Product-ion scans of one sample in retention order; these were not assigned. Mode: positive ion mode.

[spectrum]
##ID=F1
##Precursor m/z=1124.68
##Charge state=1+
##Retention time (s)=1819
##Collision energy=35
| MZ | Int. |
| ----- | ----- |
| 863.35 | 0.02 |
| 864.52 | 0.03 |
| 949.62 | 0.02 |
| 994.50 | 0.05 |
| 995.56 | 0.08 |
| 1037.59 | 0.03 |
| 1038.64 | 0.06 |
| 1062.71 | 0.02 |
| 1065.56 | 0.56 |
| 1066.55 | 1.00 |
| 1067.59 | 0.07 |
| 1095.55 | 0.02 |
| 1096.63 | 0.03 |
| 1105.57 | 0.13 |
| 1106.56 | 0.26 |
| 1107.60 | 0.02 |

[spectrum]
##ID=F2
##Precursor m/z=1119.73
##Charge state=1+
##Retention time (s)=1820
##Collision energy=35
| MZ | Int. |
| ----- | ----- |
| 452.90 | 0.97 |
| 536.17 | 0.43 |
| 621.42 | 0.50 |
| 648.65 | 1.00 |

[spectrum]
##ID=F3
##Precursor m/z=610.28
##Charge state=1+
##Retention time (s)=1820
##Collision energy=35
| MZ | Int. |
| ----- | ----- |
| 174.26 | 0.02 |
| 192.22 | 0.03 |
| 195.10 | 0.18 |
| 236.16 | 0.09 |
| 348.15 | 0.02 |
| 365.21 | 0.12 |
| 366.27 | 0.05 |
| 368.16 | 0.12 |
| 369.19 | 0.02 |
| 397.21 | 0.97 |
| 398.32 | 0.22 |
| 413.24 | 0.02 |
| 434.17 | 0.04 |
| 436.16 | 0.12 |
| 437.16 | 0.02 |
| 448.19 | 1.00 |
| 449.22 | 0.20 |
| 577.21 | 0.23 |
| 578.19 | 0.08 |
| 591.29 | 0.03 |
| 592.25 | 0.03 |

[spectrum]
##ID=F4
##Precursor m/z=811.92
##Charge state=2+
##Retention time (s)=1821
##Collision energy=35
| MZ | Int. |
| ----- | ----- |
| 308.18 | 0.05 |
| 666.17 | 0.24 |
| 666.93 | 0.16 |
| 680.19 | 0.66 |
| 680.98 | 0.41 |
| 722.77 | 0.18 |
| 723.50 | 0.16 |
| 728.10 | 0.11 |
| 736.79 | 1.00 |
| 737.50 | 0.49 |
| 788.57 | 0.18 |
| 789.41 | 0.05 |
| 793.57 | 0.11 |
| 995.36 | 0.05 |
| 1065.37 | 0.06 |
| 1066.39 | 0.12 |
| 1164.53 | 0.12 |
| 1165.43 | 0.25 |
| 1166.50 | 0.16 |
| 1221.54 | 0.06 |
| 1222.50 | 0.13 |
| 1223.48 | 0.08 |

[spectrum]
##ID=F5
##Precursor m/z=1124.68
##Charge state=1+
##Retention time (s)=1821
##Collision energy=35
| MZ | Int. |
| ----- | ----- |
| 863.53 | 0.02 |
| 864.52 | 0.04 |
| 949.48 | 0.03 |
| 994.52 | 0.03 |
| 995.56 | 0.09 |
| 1038.60 | 0.07 |
| 1062.66 | 0.02 |
| 1065.51 | 0.25 |
| 1066.51 | 1.00 |
| 1067.58 | 0.06 |
| 1096.55 | 0.03 |
| 1105.59 | 0.06 |
| 1106.66 | 0.28 |

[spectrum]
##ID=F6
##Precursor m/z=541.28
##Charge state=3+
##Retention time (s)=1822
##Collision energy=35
| MZ | Int. |
| ----- | ----- |
| 404.87 | 0.03 |
| 453.88 | 0.06 |
| 483.70 | 0.02 |
| 491.51 | 0.11 |
| 498.05 | 0.07 |
| 509.85 | 0.07 |
| 525.77 | 0.04 |
| 583.16 | 0.04 |
| 626.37 | 0.03 |
| 679.73 | 0.03 |
| 680.33 | 0.04 |
| 736.73 | 1.00 |
| 737.37 | 0.09 |

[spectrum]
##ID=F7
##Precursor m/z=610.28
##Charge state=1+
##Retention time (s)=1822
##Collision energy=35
| MZ | Int. |
| ----- | ----- |
| 174.25 | 0.03 |
| 195.13 | 0.17 |
| 224.19 | 0.03 |
| 236.16 | 0.09 |
| 336.21 | 0.02 |
| 337.29 | 0.02 |
| 365.23 | 0.14 |
| 366.28 | 0.04 |
| 368.15 | 0.11 |
| 397.18 | 0.97 |
| 398.34 | 0.24 |
| 434.34 | 0.03 |
| 436.10 | 0.14 |
| 437.25 | 0.03 |
| 448.17 | 1.00 |
| 449.18 | 0.21 |
| 577.20 | 0.22 |
| 578.25 | 0.08 |
| 592.25 | 0.03 |

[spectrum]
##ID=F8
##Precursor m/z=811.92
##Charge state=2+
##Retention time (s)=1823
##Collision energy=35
| MZ | Int. |
| ----- | ----- |
| 666.23 | 0.23 |
| 667.01 | 0.09 |
| 680.17 | 0.71 |
| 680.98 | 0.34 |
| 722.81 | 0.16 |
| 723.51 | 0.10 |
| 728.50 | 0.08 |
| 736.73 | 1.00 |
| 737.47 | 0.57 |
| 788.53 | 0.20 |
| 793.22 | 0.06 |
| 793.98 | 0.11 |
| 995.35 | 0.05 |
| 1065.41 | 0.06 |
| 1066.43 | 0.10 |
| 1067.46 | 0.05 |
| 1164.43 | 0.10 |
| 1165.44 | 0.24 |
| 1166.47 | 0.11 |
| 1221.47 | 0.05 |
| 1222.48 | 0.12 |
| 1223.43 | 0.06 |

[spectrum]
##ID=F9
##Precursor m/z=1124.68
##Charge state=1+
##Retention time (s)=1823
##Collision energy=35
| MZ | Int. |
| ----- | ----- |
| 863.58 | 0.04 |
| 864.57 | 0.04 |
| 949.55 | 0.02 |
| 994.46 | 0.07 |
| 995.49 | 0.09 |
| 1037.72 | 0.05 |
| 1038.65 | 0.05 |
| 1065.52 | 0.74 |
| 1066.55 | 1.00 |
| 1067.63 | 0.06 |
| 1095.56 | 0.03 |
| 1096.58 | 0.03 |
| 1105.58 | 0.16 |
| 1106.57 | 0.25 |

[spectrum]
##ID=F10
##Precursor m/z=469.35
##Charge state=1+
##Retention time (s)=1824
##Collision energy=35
| MZ | Int. |
| ----- | ----- |
| 213.51 | 0.28 |
| 217.01 | 0.13 |
| 280.07 | 0.09 |
| 286.05 | 0.15 |
| 315.52 | 0.13 |
| 324.15 | 0.31 |
| 330.81 | 0.18 |
| 334.24 | 0.20 |
| 359.21 | 0.11 |
| 403.97 | 0.60 |
| 409.32 | 0.24 |
| 412.32 | 0.28 |
| 417.63 | 0.15 |
| 425.51 | 1.00 |
| 437.67 | 0.51 |
| 451.35 | 0.42 |

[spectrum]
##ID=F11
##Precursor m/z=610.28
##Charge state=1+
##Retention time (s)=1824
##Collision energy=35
| MZ | Int. |
| ----- | ----- |
| 174.18 | 0.03 |
| 192.20 | 0.02 |
| 195.11 | 0.17 |
| 196.12 | 0.02 |
| 224.25 | 0.02 |
| 236.17 | 0.12 |
| 336.23 | 0.02 |
| 348.24 | 0.03 |
| 365.20 | 0.15 |
| 366.23 | 0.06 |
| 368.16 | 0.11 |
| 369.15 | 0.02 |
| 397.24 | 0.98 |
| 398.30 | 0.23 |
| 434.30 | 0.03 |
| 436.16 | 0.14 |
| 448.15 | 1.00 |
| 449.25 | 0.25 |
| 577.21 | 0.22 |
| 578.32 | 0.09 |
| 591.27 | 0.02 |
| 592.28 | 0.03 |

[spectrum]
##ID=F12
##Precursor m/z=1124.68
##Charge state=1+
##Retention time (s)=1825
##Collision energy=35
| MZ | Int. |
| ----- | ----- |
| 863.40 | 0.02 |
| 864.47 | 0.04 |
| 899.58 | 0.02 |
| 949.61 | 0.02 |
| 994.66 | 0.05 |
| 995.54 | 0.09 |
| 1037.75 | 0.02 |
| 1038.62 | 0.06 |
| 1062.72 | 0.03 |
| 1065.78 | 0.49 |
| 1066.59 | 1.00 |
| 1067.64 | 0.09 |
| 1096.61 | 0.05 |
| 1105.79 | 0.09 |
| 1106.64 | 0.29 |

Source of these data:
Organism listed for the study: Spinacia oleracea
Mass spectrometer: LTQ-FT (Thermo Fisher Scientific)
Run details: organism: Spinacia oleracea; treatment: UV cut film; tissue: leaf; cultivar: Kanaji
